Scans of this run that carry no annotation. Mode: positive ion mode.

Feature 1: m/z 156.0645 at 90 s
[67.0525, 73] [70.0359, 100] [95.0584, 47] [110.0688, 72] [110.1009, 5] [128.0778, 79] [128.1188, 7]

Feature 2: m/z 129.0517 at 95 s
[68.9958, 71] [72.0811, 100] [74.4432, 13]

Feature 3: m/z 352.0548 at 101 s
[84.0663, 100] [84.1190, 7] [193.0292, 35] [223.0095, 33] [239.0416, 49] [239.0769, 8]

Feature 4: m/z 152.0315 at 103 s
[84.9625, 39] [85.9251, 6] [108.0789, 100] [134.0574, 85]

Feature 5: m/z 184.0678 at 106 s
[86.0929, 5] [98.9840, 56] [99.9653, 7] [124.9985, 100] [125.0341, 9] [136.9604, 20] [140.0884, 72]

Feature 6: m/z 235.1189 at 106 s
[82.0509, 48] [110.0719, 70] [138.0652, 52] [138.0947, 5] [162.1024, 40] [235.1161, 100]

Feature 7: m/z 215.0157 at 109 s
[72.0432, 16] [74.0600, 100] [78.0537, 85] [78.0889, 4] [81.0730, 25] [85.0636, 26] [118.1178, 5] [132.0685, 45] [138.1476, 10] [152.8976, 4] [180.8909, 7] [186.0512, 11]

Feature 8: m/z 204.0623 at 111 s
[80.9476, 8] [85.0272, 100] [98.9886, 6] [106.0836, 10] [144.1006, 16] [145.0465, 11]

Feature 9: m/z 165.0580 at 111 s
[65.0365, 65] [65.0576, 6] [77.0406, 51] [77.0684, 6] [91.0532, 39] [95.0480, 46] [95.0767, 5] [123.0442, 100] [123.0995, 6]

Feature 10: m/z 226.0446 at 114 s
[84.0787, 56] [84.9609, 20] [84.9727, 7] [142.0831, 100] [152.0668, 29] [199.1209, 37] [215.0338, 10]

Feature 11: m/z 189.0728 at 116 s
[80.0459, 22] [130.0833, 80] [130.1737, 11] [137.8618, 51] [145.0365, 100]

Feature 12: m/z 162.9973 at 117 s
[78.0413, 15] [90.9012, 40] [91.0537, 100] [91.0993, 7] [94.9383, 9] [95.0485, 90] [119.0356, 58] [119.0472, 72] [119.0779, 8] [120.0795, 63] [123.0427, 47] [151.0628, 30]

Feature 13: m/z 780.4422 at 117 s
[80.9480, 100] [256.8132, 15] [300.8442, 7] [314.7765, 9] [372.7285, 22] [374.7441, 14] [378.7272, 9] [428.7003, 20] [432.6880, 74] [432.7714, 7] [486.6588, 18] [546.6090, 57] [548.6096, 42] [550.6132, 7] [553.9014, 9] [606.5739, 9] [621.4879, 9] [662.5305, 23] [662.6603, 9] [664.5328, 24] [665.3334, 9] [666.5342, 64] [667.3197, 7] [667.5952, 7] [679.9091, 10] [722.4744, 25] [724.4677, 15] [724.8842, 9]

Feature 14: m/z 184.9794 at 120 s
[67.0524, 43] [99.9671, 49] [117.9978, 28] [123.1189, 100]

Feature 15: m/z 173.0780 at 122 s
[70.0648, 100] [70.0991, 6] [92.8976, 27] [114.0898, 60] [114.1213, 4] [130.0980, 17] [132.0515, 21]

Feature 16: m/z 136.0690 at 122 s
[91.0533, 43] [118.9191, 57] [118.9536, 5] [119.0353, 100]

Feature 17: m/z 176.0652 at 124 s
[60.0425, 100] [60.0676, 5] [74.2782, 38] [93.2369, 8] [94.1529, 6] [174.4569, 7]

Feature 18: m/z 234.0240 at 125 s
[84.9576, 91] [84.9847, 7] [84.9960, 7] [138.1446, 12] [164.8931, 16] [176.0637, 100] [205.0159, 24]

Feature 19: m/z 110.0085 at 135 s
[66.0175, 85] [71.9282, 100] [71.9666, 4] [82.0266, 21]

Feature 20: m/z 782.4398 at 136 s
[98.9177, 62] [132.1440, 36] [175.0864, 38] [198.8631, 36] [214.8316, 56] [241.2588, 8] [242.2345, 9] [254.8205, 17] [303.1639, 19] [313.0446, 25] [313.1418, 19] [373.7943, 64] [373.8488, 9] [488.6555, 19] [542.7557, 13] [548.5998, 100] [548.6722, 7] [553.0653, 9] [573.9205, 35] [607.5124, 15] [607.6982, 13] [656.4417, 9] [664.5133, 33] [666.5183, 34] [667.4244, 12] [712.7573, 38] [726.4780, 13] [748.7955, 34]

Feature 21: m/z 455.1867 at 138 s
[92.0664, 20] [129.8960, 8] [180.8343, 25] [180.9122, 15] [221.7427, 12] [222.8752, 6] [260.7300, 19] [328.8168, 36] [328.8683, 3] [348.8995, 11] [431.9032, 13] [455.1889, 100]

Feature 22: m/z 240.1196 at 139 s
[74.9289, 38] [86.1058, 12] [95.0836, 61] [95.1025, 9] [98.0957, 44] [119.0474, 24] [124.0736, 100] [124.1135, 9] [163.8985, 25] [165.9920, 8] [169.0979, 55] [169.1369, 6] [169.1852, 4] [223.1814, 57]

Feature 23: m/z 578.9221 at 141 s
[80.9473, 16] [96.9476, 7] [136.0583, 100] [137.0639, 10] [241.8353, 9] [263.8347, 5] [268.8428, 12] [389.4326, 5] [448.0969, 6] [534.6445, 5] [542.8936, 12] [560.9117, 37] [562.1122, 6] [564.7609, 6]

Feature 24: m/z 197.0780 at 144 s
[80.9480, 100] [80.9839, 8] [82.9431, 46] [101.0402, 7] [158.9262, 39] [158.9590, 5]

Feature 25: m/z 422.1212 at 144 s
[76.0379, 38] [81.0767, 31] [81.1031, 16] [132.0379, 17] [162.0207, 100] [162.0688, 6] [164.0136, 45] [164.1119, 12] [172.0440, 73] [189.0338, 20] [190.0520, 27] [202.9297, 40] [210.0541, 48] [211.8412, 30] [258.0539, 50] [276.0724, 21] [310.8357, 44] [326.7707, 6] [327.2302, 5] [327.9163, 8] [332.1129, 18] [365.0957, 35] [365.1487, 5]

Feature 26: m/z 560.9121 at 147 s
[136.8340, 10] [165.1771, 21] [165.2085, 12] [197.8712, 30] [204.0821, 100] [204.1194, 12] [236.2077, 15] [246.9028, 99] [246.9462, 13] [250.0888, 12] [256.8196, 51] [306.8692, 32] [365.7105, 33] [435.7055, 67] [509.0989, 34] [524.8882, 62] [554.0350, 14]

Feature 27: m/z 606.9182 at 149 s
[136.0610, 100] [140.9711, 13] [164.0570, 21] [261.2416, 8] [336.0752, 7] [368.7145, 8] [385.1498, 5] [394.0599, 14] [420.9550, 9] [448.0175, 16] [462.8772, 47] [475.8902, 21] [531.6601, 10] [560.9171, 67] [560.9889, 4]

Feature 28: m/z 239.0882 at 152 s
[74.9309, 29] [97.1303, 4] [109.9395, 43] [109.9885, 14] [115.0713, 11] [129.9555, 41] [194.9199, 100]

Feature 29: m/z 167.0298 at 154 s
[81.0449, 24] [84.9594, 100] [89.0581, 16] [120.9509, 5] [137.9600, 10]

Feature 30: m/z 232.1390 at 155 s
[60.0549, 73] [100.9890, 100] [101.0190, 6] [101.1249, 7] [101.9700, 5] [112.0750, 27] [130.8951, 24] [145.0153, 30] [147.0910, 8] [154.8676, 55] [188.8888, 23] [188.9162, 4] [189.0463, 55] [189.7924, 9] [198.9298, 14]

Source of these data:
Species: Homo sapiens
Mass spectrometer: 6540 Q-TOF LC/MS
Material: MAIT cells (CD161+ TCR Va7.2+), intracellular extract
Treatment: IL-12/IL-18 plus anti-CD3/CD28
Time: 16 h
Dataset: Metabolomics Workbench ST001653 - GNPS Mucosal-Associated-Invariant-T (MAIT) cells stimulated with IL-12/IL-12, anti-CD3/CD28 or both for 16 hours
